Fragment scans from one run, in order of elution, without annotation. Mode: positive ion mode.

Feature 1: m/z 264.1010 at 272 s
high at m/z 120.079 / 262.097 / 264.103.

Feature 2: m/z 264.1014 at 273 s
high at m/z 217.076 / 262.097 / 264.102.
mid at m/z 91.054 / 160.051.

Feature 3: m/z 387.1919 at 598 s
high at m/z 175.015 / 331.131 / 387.193.
mid at m/z 83.049.
low at m/z 101.060.

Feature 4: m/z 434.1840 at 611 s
high at m/z 119.085 / 135.080.
mid at m/z 144.026 / 166.038 / 300.112 / 367.147 / 415.211.

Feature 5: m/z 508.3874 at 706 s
high at m/z 265.147 / 267.193 / 283.158 / 377.282 / 386.286.
mid at m/z 98.975 / 191.181 / 209.084 / 227.200 / 241.147 / 259.156.
low at m/z 71.086.

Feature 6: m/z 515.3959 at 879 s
high at m/z 112.028 / 131.001 / 231.143 / 295.194 / 350.258 / 387.242 / 515.397.
mid at m/z 85.101 / 240.149 / 313.206.
low at m/z 71.085.

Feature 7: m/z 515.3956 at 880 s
high at m/z 112.028 / 223.049 / 231.143 / 295.194 / 350.257 / 387.241 / 515.395.
mid at m/z 85.101 / 131.001 / 240.148 / 313.204 / 331.215.
low at m/z 71.085 / 194.124.

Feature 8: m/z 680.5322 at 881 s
high at m/z 350.257 / 353.265 / 515.396.
mid at m/z 231.142.
low at m/z 313.274 / 359.262 / 387.242.

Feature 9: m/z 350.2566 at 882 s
high at m/z 131.001 / 295.194 / 350.257.
mid at m/z 112.028 / 313.205.

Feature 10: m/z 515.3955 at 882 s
high at m/z 112.028 / 231.143 / 295.194 / 350.257 / 387.241 / 515.396.
mid at m/z 85.101 / 131.001 / 240.148 / 313.205.
low at m/z 81.070 / 121.033 / 194.124 / 359.263.

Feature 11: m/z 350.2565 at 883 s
high at m/z 112.028 / 131.002 / 295.194 / 313.205 / 350.258.
mid at m/z 95.086 / 103.023.

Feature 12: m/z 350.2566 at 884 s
high at m/z 131.001 / 295.194 / 313.205 / 350.258.
mid at m/z 223.048.

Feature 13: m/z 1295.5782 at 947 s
high at m/z 659.287 / 660.292 / 1295.585.
mid at m/z 637.306 / 977.937 / 1293.584.
low at m/z 975.455.

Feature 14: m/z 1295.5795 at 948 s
high at m/z 659.288 / 660.291 / 1295.586.
mid at m/z 637.307 / 661.295 / 977.939 / 1293.590.
low at m/z 654.333 / 975.458.

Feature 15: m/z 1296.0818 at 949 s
high at m/z 659.288 / 660.291.
mid at m/z 637.307 / 661.294 / 977.938 / 1293.597.
low at m/z 677.298 / 975.458 / 1294.105.

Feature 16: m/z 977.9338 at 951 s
high at m/z 659.287 / 660.290 / 977.936.
mid at m/z 637.306.
low at m/z 974.951.

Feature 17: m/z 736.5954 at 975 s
high at m/z 378.288 / 381.295.
mid at m/z 557.439.
low at m/z 245.157.

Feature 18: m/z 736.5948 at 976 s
high at m/z 378.288 / 381.296.
mid at m/z 557.441.
low at m/z 245.158.

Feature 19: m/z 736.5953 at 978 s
high at m/z 378.289 / 381.297.
mid at m/z 557.442.
low at m/z 245.159.

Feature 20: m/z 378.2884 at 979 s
high at m/z 112.028 / 131.001 / 223.048 / 323.225 / 378.288.

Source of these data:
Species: Burkholderia multivorans
Acquired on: impact II
Time: 24 h
Extract: ethyl acetate
Strain: CF2
Medium: LB
Title: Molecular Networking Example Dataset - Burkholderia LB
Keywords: Burkholderia, ornibactin
